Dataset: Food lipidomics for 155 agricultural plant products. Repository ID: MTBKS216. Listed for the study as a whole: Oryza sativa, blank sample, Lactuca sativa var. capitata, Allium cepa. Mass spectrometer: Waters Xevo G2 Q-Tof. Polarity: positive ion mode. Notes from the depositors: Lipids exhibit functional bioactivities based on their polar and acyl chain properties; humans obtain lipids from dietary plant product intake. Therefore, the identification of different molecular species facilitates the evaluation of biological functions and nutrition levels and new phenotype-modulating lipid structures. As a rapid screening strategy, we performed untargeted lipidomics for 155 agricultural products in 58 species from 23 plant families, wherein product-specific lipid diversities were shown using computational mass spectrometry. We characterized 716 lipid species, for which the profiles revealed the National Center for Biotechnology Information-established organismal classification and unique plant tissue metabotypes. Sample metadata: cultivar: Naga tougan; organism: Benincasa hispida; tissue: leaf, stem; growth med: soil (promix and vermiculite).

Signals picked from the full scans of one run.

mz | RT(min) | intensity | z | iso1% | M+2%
599.4119 | 2.28 | 1.6e3 | - | - | -
617.4243 | 2.28 | 1.5e3 | - | - | -
620.4333 | 2.28 | 5.8e2 | - | - | -
688.4893 | 2.28 | 3.4e2 | - | - | -
603.4384 | 2.29 | 6.8e2 | - | - | -
219.1731 | 2.29 | 3.9e2 | - | - | -
586.4357 | 2.29 | 3.5e2 | - | - | -
255.2301 | 2.30 | 4.7e2 | - | - | -
650.4357 | 2.30 | 4.4e2 | - | - | -
584.4109 | 2.30 | 4.1e2 | - | - | -
300.2923 | 2.31 | 4.7e2 | - | - | -
720.4855 | 2.31 | 4.1e2 | - | - | -
139.1228 | 2.31 | 3.5e2 | - | - | -
114.0944 | 2.31 | 3.3e2 | - | - | -
170.1290 | 2.33 | 6.0e2 | - | - | -
111.0906 | 2.33 | 4.7e2 | - | - | -
156.1402 | 2.33 | 3.9e2 | - | - | -
155.1129 | 2.33 | 3.3e2 | - | - | -
183.1394 | 2.33 | 3.2e2 | - | - | -
800.5023 | 2.34 | 1.4e3 | - | - | -
646.4604 | 2.34 | 1.1e3 | - | - | -
529.3914 | 2.34 | 1.0e3 | - | - | -
170.1260 | 2.34 | 6.7e2 | - | - | -
114.0902 | 2.34 | 6.6e2 | - | - | -
646.4209 | 2.34 | 6.3e2 | - | - | -
149.9345 | 2.35 | 6.1e2 | - | - | -
660.4835 | 2.35 | 5.9e2 | - | - | -
740.4967 | 2.35 | 5.7e2 | - | - | -
547.3994 | 2.35 | 4.6e2 | - | - | -
171.1499 | 2.36 | 7.0e2 | - | - | -
715.4646 | 2.36 | 5.2e2 | - | - | -
787.5185 | 2.36 | 3.4e2 | - | - | -
616.4107 | 2.36 | 1.4e3 | - | - | -
660.4720 | 2.36 | 7.1e2 | - | - | -
128.1071 | 2.36 | 5.3e2 | - | - | -
142.1226 | 2.36 | 5.0e2 | - | - | -
650.4487 | 2.36 | 3.2e2 | - | - | -
1083.5530 | 2.37 | 6.9e2 | 3 | 144 | -
169.1241 | 2.37 | 6.5e2 | - | - | -
987.6107 | 2.37 | 3.9e2 | - | - | -
190.9575 | 2.38 | 1.2e3 | - | - | -
743.4330 | 2.38 | 1.0e3 | 1 | 24 | -
1082.8875 | 2.38 | 4.5e2 | - | - | -
568.3744 | 2.38 | 4.3e2 | - | - | -
643.4876 | 2.38 | 3.4e2 | - | - | -
559.4006 | 2.39 | 1.1e3 | - | - | -
580.4016 | 2.39 | 9.0e2 | - | - | -
620.4437 | 2.39 | 4.6e2 | - | - | -
301.2127 | 2.39 | 4.6e2 | - | - | -
738.4885 | 2.41 | 1.7e3 | - | - | -
581.4014 | 2.41 | 1.1e3 | 1 | 38 | -
149.9306 | 2.41 | 1.1e3 | - | - | -
147.9329 | 2.41 | 9.8e2 | - | - | -
188.9582 | 2.41 | 9.4e2 | - | - | -
721.4541 | 2.41 | 9.2e2 | - | - | -
1002.6134 | 2.41 | 5.2e2 | - | - | -
568.4185 | 2.41 | 4.6e2 | - | - | -
541.3893 | 2.41 | 3.8e2 | - | - | -
285.2238 | 2.42 | 9.4e2 | - | - | -
739.4716 | 2.42 | 7.9e2 | - | - | -
802.5157 | 2.42 | 4.9e2 | - | - | -
689.5063 | 2.42 | 3.2e2 | - | - | -
147.9307 | 2.44 | 1.3e3 | - | - | -
623.4114 | 2.44 | 1.2e3 | - | - | -
659.4790 | 2.44 | 8.6e2 | - | - | -
772.5442 | 2.44 | 5.3e2 | - | - | -
688.4984 | 2.44 | 3.8e2 | - | - | -
602.3468 | 2.44 | 3.5e2 | - | - | -
624.4055 | 2.45 | 3.8e2 | - | - | -
1077.5488 | 2.47 | 1.4e3 | - | - | -
155.1102 | 2.48 | 3.3e2 | - | - | -
509.3485 | 2.50 | 5.2e2 | - | - | -
1083.2272 | 2.50 | 5.1e2 | - | - | -
190.9625 | 2.52 | 5.5e2 | - | - | -
587.4204 | 2.54 | 5.3e2 | - | - | -
659.4654 | 2.56 | 7.4e2 | - | - | -
586.4347 | 2.58 | 1.3e3 | - | - | -
582.4047 | 2.58 | 7.4e2 | - | - | -
548.3963 | 2.58 | 7.2e2 | - | - | -
221.1533 | 2.58 | 5.0e2 | - | - | -
114.0906 | 2.58 | 4.9e2 | - | - | -
646.4266 | 2.58 | 4.7e2 | - | - | -
125.1013 | 2.58 | 4.6e2 | - | - | -
688.4895 | 2.58 | 3.8e2 | - | - | -
581.3953 | 2.61 | 8.4e2 | - | - | -
271.2759 | 2.61 | 6.6e2 | - | - | -
283.2628 | 2.61 | 4.4e2 | - | - | -
1079.2238 | 2.61 | 4.0e2 | - | - | -
199.1703 | 2.61 | 3.8e2 | - | - | -
251.1843 | 2.61 | 3.3e2 | - | - | -
357.3003 | 2.63 | 1.7e3 | - | - | -
418.7701 | 2.63 | 1.5e3 | 2 | 52 | -
184.0739 | 2.63 | 8.9e2 | - | - | -
828.5585 | 2.63 | 5.8e2 | - | - | -
594.4159 | 2.63 | 5.0e2 | - | - | -
190.9528 | 2.64 | 7.7e2 | - | - | -
828.5215 | 2.64 | 6.5e2 | - | - | -
830.5182 | 2.64 | 6.1e2 | - | - | -
826.5778 | 2.64 | 3.9e2 | - | - | -
841.5394 | 2.66 | 1.0e3 | 1 | 40 | -
128.1043 | 2.66 | 3.6e2 | - | - | -
170.1289 | 2.67 | 1.0e3 | - | - | -
778.5101 | 2.67 | 4.8e2 | - | - | -
149.0230 | 2.67 | 4.7e2 | - | - | -
643.4687 | 2.67 | 4.3e2 | - | - | -
183.1467 | 2.67 | 4.1e2 | - | - | -
829.5180 | 2.68 | 8.1e2 | - | - | -
784.5150 | 2.68 | 4.6e2 | - | - | -
569.4342 | 2.68 | 3.4e2 | - | - | -
185.1157 | 2.70 | 3.5e2 | - | - | -
301.2109 | 2.72 | 1.1e3 | - | - | -
375.2691 | 2.72 | 6.9e2 | - | - | -
190.9606 | 2.72 | 6.6e2 | - | - | -
976.5540 | 2.72 | 6.1e2 | - | - | -
155.1105 | 2.72 | 5.5e2 | - | - | -
377.2439 | 2.72 | 4.0e2 | - | - | -
618.4236 | 2.72 | 3.6e2 | - | - | -
393.2837 | 2.72 | 3.4e2 | - | - | -
773.5168 | 2.73 | 1.7e3 | 1 | 40 | -
600.3326 | 2.73 | 1.1e3 | - | - | -
445.3137 | 2.73 | 6.7e2 | - | - | -
935.5695 | 2.73 | 6.6e2 | - | - | -
969.6035 | 2.73 | 5.1e2 | - | - | -
328.3215 | 2.73 | 4.0e2 | - | - | -
991.5663 | 2.76 | 1.7e3 | - | - | -
968.5869 | 2.76 | 1.0e3 | - | - | -
301.2169 | 2.76 | 5.3e2 | - | - | -
149.0272 | 2.76 | 4.0e2 | - | - | -
510.3756 | 2.76 | 3.6e2 | - | - | -
975.5673 | 2.77 | 9.9e2 | - | - | -
569.4164 | 2.77 | 5.1e2 | - | - | -
128.1083 | 2.77 | 5.1e2 | - | - | -
805.5349 | 2.78 | 1.1e3 | - | - | -
794.5320 | 2.78 | 7.7e2 | - | - | -
169.1312 | 2.79 | 8.4e2 | - | - | -
688.4883 | 2.79 | 4.5e2 | - | - | -
792.5063 | 2.79 | 4.1e2 | - | - | -
810.5271 | 2.81 | 1.4e3 | 1 | 46 | -
221.1494 | 2.83 | 8.9e2 | - | - | -
311.2362 | 2.86 | 1.2e3 | - | - | -
229.1974 | 2.88 | 3.6e2 | - | - | -
423.7863 | 2.89 | 6.8e2 | - | - | -
492.3522 | 2.89 | 6.8e2 | - | - | -
681.5088 | 2.89 | 4.2e2 | - | - | -
410.7787 | 2.90 | 9.4e2 | 2 | 64 | -
207.1563 | 2.90 | 5.1e2 | - | - | -
683.5290 | 2.90 | 4.9e2 | - | - | -
792.5197 | 2.90 | 4.8e2 | - | - | -
520.3530 | 2.90 | 4.5e2 | - | - | -
778.5242 | 2.90 | 3.5e2 | - | - | -
413.2715 | 2.92 | 1.7e3 | - | - | -
970.5958 | 2.92 | 1.5e3 | - | - | -
310.3051 | 2.92 | 8.0e2 | - | - | -
976.5780 | 2.92 | 4.8e2 | - | - | -
342.2643 | 2.92 | 3.3e2 | - | - | -
175.1475 | 2.92 | 3.3e2 | - | - | -
777.5042 | 2.95 | 7.5e2 | - | - | -
776.5102 | 2.95 | 7.5e2 | - | - | -
566.3875 | 2.95 | 6.0e2 | - | - | -
794.5132 | 2.95 | 5.8e2 | - | - | -
867.6078 | 2.95 | 4.3e2 | - | - | -
852.5550 | 2.95 | 3.6e2 | - | - | -
848.4736 | 2.95 | 3.5e2 | - | - | -
755.5100 | 2.96 | 1.4e3 | 1 | 61 | -
796.5441 | 2.96 | 1.2e3 | 1 | 64 | -
845.4715 | 2.96 | 1.2e3 | - | - | -
756.5209 | 2.96 | 1.1e3 | - | - | -
379.2614 | 3.00 | 1.7e3 | - | - | -
798.5664 | 3.00 | 1.4e3 | - | - | -
812.5573 | 3.00 | 1.3e3 | - | - | -
799.5539 | 3.00 | 8.8e2 | - | - | -
847.5559 | 3.00 | 5.3e2 | - | - | -
412.2723 | 3.03 | 6.3e2 | - | - | -
111.0902 | 3.03 | 5.3e2 | - | - | -
301.2156 | 3.03 | 4.2e2 | - | - | -
311.3075 | 3.03 | 3.3e2 | - | - | -
794.5423 | 3.04 | 9.7e2 | - | - | -
796.5232 | 3.05 | 8.0e2 | - | - | -
171.1476 | 3.07 | 9.4e2 | - | - | -
617.4192 | 3.07 | 8.9e2 | - | - | -
421.2708 | 3.07 | 5.4e2 | - | - | -
351.2679 | 3.10 | 1.6e3 | - | - | -
411.7779 | 3.10 | 9.6e2 | - | - | -
549.4098 | 3.10 | 8.2e2 | - | - | -
449.3408 | 3.14 | 1.1e3 | - | - | -
413.2683 | 3.14 | 1.1e3 | - | - | -
261.1459 | 3.14 | 1.0e3 | - | - | -
221.1528 | 3.14 | 5.9e2 | - | - | -
450.3650 | 3.17 | 8.5e2 | - | - | -
199.1646 | 3.17 | 4.2e2 | - | - | -
798.5600 | 3.19 | 1.6e3 | - | - | -
712.4864 | 3.19 | 6.2e2 | - | - | -
565.4012 | 3.19 | 6.1e2 | - | - | -
566.4120 | 3.19 | 5.1e2 | - | - | -
443.2954 | 3.23 | 1.7e3 | - | - | -
421.7836 | 3.23 | 1.6e3 | - | - | -
331.2708 | 3.23 | 1.4e3 | - | - | -
142.0262 | 3.23 | 1.2e3 | - | - | -
825.5641 | 3.23 | 6.7e2 | - | - | -
834.5623 | 3.23 | 4.0e2 | - | - | -
